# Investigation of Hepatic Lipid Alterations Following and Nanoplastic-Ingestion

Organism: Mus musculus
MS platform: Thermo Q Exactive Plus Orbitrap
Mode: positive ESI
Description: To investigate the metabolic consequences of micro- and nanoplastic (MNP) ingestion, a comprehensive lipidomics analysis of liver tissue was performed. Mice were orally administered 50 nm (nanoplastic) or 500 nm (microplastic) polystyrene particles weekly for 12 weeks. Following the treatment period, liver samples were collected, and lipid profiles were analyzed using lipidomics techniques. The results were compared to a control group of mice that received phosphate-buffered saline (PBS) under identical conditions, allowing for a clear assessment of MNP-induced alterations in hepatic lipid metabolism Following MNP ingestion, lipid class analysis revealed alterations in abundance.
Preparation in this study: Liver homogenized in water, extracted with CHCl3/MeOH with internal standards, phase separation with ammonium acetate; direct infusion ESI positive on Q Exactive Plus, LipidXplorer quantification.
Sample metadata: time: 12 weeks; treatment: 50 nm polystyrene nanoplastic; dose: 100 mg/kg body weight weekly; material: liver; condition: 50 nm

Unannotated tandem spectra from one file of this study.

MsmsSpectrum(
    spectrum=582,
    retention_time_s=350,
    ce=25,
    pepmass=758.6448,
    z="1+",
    mz=np.array([86.0969,124.9998,184.0730]),
    h=np.array([103,46,1000])
)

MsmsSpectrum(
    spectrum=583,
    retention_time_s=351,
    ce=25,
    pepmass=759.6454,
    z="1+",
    mz=np.array([86.0969,124.9998,184.0731,185.0764]),
    h=np.array([101,52,1000,130])
)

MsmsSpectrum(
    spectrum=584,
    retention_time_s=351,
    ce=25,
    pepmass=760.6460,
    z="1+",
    mz=np.array([86.0969,124.9998,184.0731]),
    h=np.array([94,46,1000])
)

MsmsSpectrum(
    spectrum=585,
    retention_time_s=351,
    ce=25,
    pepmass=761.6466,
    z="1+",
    mz=np.array([86.0969,124.9998,184.0731,185.0764]),
    h=np.array([100,49,1000,143])
)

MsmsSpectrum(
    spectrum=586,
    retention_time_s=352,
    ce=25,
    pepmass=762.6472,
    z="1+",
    mz=np.array([86.0969,124.9998,184.0731,185.0764,186.0772,621.4865]),
    h=np.array([104,49,1000,224,87,41])
)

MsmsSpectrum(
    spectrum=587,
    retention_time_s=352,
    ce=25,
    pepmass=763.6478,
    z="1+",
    mz=np.array([86.0970,124.9999,184.0733,185.0766,186.0773,622.4901]),
    h=np.array([119,46,1000,302,185,96])
)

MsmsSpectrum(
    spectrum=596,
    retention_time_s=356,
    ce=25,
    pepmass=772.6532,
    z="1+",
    mz=np.array([86.0970,184.0732,256.2632,258.2788]),
    h=np.array([79,809,60,1000])
)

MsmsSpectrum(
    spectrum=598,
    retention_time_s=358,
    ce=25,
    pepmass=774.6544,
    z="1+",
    mz=np.array([86.0970,184.0732,185.0765,215.1276,258.2788,259.2821,683.4357,774.6529]),
    h=np.array([94,1000,41,61,208,111,92,44])
)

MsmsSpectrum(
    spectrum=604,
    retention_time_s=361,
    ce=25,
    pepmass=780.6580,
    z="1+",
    mz=np.array([86.0969,124.9999,146.9816,184.0732]),
    h=np.array([124,50,52,1000])
)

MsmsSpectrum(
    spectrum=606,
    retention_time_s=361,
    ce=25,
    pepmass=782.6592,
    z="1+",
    mz=np.array([86.0969,124.9998,184.0730]),
    h=np.array([113,54,1000])
)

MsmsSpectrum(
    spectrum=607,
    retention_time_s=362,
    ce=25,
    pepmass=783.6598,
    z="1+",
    mz=np.array([86.0969,124.9998,184.0730,185.0763]),
    h=np.array([110,54,1000,122])
)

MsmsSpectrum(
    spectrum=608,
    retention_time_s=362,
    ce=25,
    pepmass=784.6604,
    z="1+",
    mz=np.array([86.0969,124.9998,184.0730,185.0763]),
    h=np.array([107,52,1000,54])
)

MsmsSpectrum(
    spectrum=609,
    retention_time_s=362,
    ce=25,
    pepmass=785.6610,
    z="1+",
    mz=np.array([86.0969,124.9998,184.0730,185.0764]),
    h=np.array([111,56,1000,140])
)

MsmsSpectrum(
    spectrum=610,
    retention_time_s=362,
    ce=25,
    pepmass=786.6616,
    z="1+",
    mz=np.array([86.0969,124.9998,184.0731]),
    h=np.array([104,49,1000])
)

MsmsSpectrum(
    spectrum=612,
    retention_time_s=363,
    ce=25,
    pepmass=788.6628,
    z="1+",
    mz=np.array([86.0969,124.9998,184.0730,185.0763,788.6646]),
    h=np.array([111,54,1000,104,55])
)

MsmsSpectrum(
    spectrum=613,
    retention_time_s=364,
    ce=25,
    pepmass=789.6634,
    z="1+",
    mz=np.array([86.0969,124.9999,184.0732,185.0765,186.0772,789.6698]),
    h=np.array([106,48,1000,174,45,61])
)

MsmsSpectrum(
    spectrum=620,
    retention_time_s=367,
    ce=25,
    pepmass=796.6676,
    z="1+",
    mz=np.array([86.0970,124.9999,162.9556,184.0732,655.5651,737.4507]),
    h=np.array([163,45,92,1000,71,46])
)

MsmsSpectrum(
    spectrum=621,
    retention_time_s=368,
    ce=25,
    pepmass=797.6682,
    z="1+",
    mz=np.array([86.0970,124.9999,162.9556,184.0733,185.0765,656.5690,738.4540]),
    h=np.array([160,49,96,1000,118,75,47])
)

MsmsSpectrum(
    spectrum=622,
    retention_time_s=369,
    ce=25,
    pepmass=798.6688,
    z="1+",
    mz=np.array([86.0970,125.0000,162.9556,184.0733,185.0766,284.2946,739.4670]),
    h=np.array([187,44,135,1000,52,519,50])
)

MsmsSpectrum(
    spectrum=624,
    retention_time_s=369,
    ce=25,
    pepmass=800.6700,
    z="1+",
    mz=np.array([86.0970,124.9999,184.0733,284.2944,286.3102,386.3261,800.6705]),
    h=np.array([103,45,1000,52,993,87,51])
)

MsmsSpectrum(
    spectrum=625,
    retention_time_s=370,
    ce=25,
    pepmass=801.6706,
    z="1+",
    mz=np.array([86.0970,124.9999,184.0732,219.1741,286.3101,287.3134,801.6826]),
    h=np.array([97,41,1000,231,190,104,283])
)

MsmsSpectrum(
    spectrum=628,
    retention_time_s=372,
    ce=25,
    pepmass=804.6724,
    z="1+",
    mz=np.array([86.0969,124.9999,146.9816,184.0732,621.4844]),
    h=np.array([153,56,60,1000,88])
)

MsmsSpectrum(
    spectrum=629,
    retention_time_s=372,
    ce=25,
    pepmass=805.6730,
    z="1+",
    mz=np.array([86.0970,124.9999,146.9816,184.0732,185.0765,622.4879]),
    h=np.array([145,50,54,1000,111,89])
)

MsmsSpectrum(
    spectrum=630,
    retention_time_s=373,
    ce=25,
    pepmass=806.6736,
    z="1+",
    mz=np.array([86.0969,124.9998,184.0730]),
    h=np.array([111,51,1000])
)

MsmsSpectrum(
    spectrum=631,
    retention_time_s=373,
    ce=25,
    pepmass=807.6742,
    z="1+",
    mz=np.array([86.0969,124.9998,184.0730,185.0763]),
    h=np.array([123,62,1000,117])
)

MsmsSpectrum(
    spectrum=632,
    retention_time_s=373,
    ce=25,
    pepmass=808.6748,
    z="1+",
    mz=np.array([86.0969,124.9998,184.0730,185.0763]),
    h=np.array([119,56,1000,51])
)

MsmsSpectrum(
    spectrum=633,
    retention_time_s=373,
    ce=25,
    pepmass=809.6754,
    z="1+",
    mz=np.array([86.0969,124.9998,184.0730,185.0763]),
    h=np.array([119,59,1000,136])
)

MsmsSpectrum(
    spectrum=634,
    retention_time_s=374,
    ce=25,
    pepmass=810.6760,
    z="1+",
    mz=np.array([86.0969,124.9998,184.0730]),
    h=np.array([112,52,1000])
)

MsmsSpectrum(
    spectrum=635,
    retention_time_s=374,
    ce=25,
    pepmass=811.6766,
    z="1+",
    mz=np.array([86.0969,124.9998,184.0731,185.0764]),
    h=np.array([114,57,1000,118])
)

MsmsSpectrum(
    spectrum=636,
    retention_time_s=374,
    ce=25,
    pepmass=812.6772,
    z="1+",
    mz=np.array([86.0969,124.9998,184.0731,185.0764,627.5334]),
    h=np.array([117,56,1000,96,66])
)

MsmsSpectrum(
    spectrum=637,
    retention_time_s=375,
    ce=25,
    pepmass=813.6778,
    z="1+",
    mz=np.array([86.0970,124.9999,184.0732,185.0765,628.5372,813.6808]),
    h=np.array([104,49,1000,86,55,170])
)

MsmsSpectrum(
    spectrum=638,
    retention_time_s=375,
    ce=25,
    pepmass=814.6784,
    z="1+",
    mz=np.array([86.0969,124.9999,184.0732,185.0764,814.6848]),
    h=np.array([102,50,1000,105,179])
)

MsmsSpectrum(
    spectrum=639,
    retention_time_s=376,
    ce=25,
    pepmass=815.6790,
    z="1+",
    mz=np.array([86.0970,124.9999,184.0732,185.0765]),
    h=np.array([100,46,1000,59])
)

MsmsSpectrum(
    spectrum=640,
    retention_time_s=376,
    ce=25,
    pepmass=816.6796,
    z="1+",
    mz=np.array([86.0970,124.9999,184.0733,185.0765]),
    h=np.array([97,47,1000,105])
)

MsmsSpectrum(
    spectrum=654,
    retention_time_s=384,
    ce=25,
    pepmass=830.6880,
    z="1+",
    mz=np.array([86.0970,124.9999,184.0732]),
    h=np.array([128,53,1000])
)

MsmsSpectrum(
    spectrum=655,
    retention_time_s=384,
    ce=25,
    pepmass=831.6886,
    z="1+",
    mz=np.array([86.0970,124.9999,184.0732,185.0765]),
    h=np.array([114,55,1000,112])
)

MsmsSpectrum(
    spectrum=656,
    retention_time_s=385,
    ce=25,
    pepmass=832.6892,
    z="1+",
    mz=np.array([86.0969,124.9998,184.0730]),
    h=np.array([122,59,1000])
)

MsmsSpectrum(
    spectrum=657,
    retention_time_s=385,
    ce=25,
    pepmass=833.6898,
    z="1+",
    mz=np.array([86.0969,124.9999,184.0732,185.0764]),
    h=np.array([117,60,1000,114])
)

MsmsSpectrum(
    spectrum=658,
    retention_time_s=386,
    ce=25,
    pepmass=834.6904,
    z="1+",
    mz=np.array([86.0969,124.9998,184.0730]),
    h=np.array([123,59,1000])
)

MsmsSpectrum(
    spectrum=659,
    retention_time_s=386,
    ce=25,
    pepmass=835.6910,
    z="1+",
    mz=np.array([86.0969,124.9998,184.0731,185.0764]),
    h=np.array([112,55,1000,117])
)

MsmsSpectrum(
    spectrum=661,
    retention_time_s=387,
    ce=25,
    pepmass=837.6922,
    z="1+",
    mz=np.array([86.0970,124.9999,174.1851,184.0732,185.0765,652.5372]),
    h=np.array([118,56,129,1000,143,192])
)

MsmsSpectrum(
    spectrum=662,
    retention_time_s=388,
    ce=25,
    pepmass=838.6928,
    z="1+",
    mz=np.array([86.0970,125.0000,184.0733,185.0766,653.5466]),
    h=np.array([100,49,1000,57,82])
)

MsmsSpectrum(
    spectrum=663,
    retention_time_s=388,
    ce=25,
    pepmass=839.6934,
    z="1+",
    mz=np.array([86.0970,124.9999,184.0733,185.0766,425.1356,453.1670,579.5343,654.5532]),
    h=np.array([82,46,879,115,188,1000,65,65])
)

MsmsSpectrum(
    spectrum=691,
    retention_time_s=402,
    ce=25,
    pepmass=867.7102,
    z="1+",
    mz=np.array([453.1665]),
    h=np.array([1000])
)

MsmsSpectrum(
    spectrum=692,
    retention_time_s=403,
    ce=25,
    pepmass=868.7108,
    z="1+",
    mz=np.array([81.0704,95.0859,453.1668,454.1701]),
    h=np.array([46,43,1000,998])
)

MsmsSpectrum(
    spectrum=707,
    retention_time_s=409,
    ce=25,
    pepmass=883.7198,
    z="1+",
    mz=np.array([221.1104]),
    h=np.array([1000])
)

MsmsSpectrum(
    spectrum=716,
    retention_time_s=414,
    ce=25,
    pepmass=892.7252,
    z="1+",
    mz=np.array([230.2476]),
    h=np.array([1000])
)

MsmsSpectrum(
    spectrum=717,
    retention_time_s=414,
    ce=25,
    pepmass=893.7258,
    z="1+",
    mz=np.array([230.2476,231.2509,537.3945]),
    h=np.array([1000,322,43])
)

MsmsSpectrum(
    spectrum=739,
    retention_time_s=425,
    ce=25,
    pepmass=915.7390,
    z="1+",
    mz=np.array([295.0962,313.1067,323.0912,341.1018,342.1049,387.1071,388.1104,397.1642,398.1676,405.1176,433.1126,443.1698,444.1733,451.1231,452.1266,472.2409,499.2320,500.2355,518.2463,574.3088,694.3877,796.5282,805.0051,823.5194,824.5227,842.5333,870.0724,898.5952]),
    h=np.array([78,60,76,100,58,144,78,69,69,63,57,111,103,115,73,66,61,101,84,92,59,61,60,96,1000,94,105,95])
)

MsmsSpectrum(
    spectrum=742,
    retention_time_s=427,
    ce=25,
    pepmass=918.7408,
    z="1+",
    mz=np.array([256.2631,918.7535]),
    h=np.array([1000,116])
)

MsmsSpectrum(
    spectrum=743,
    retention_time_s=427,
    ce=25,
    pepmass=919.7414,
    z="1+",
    mz=np.array([256.2632,257.2664]),
    h=np.array([1000,379])
)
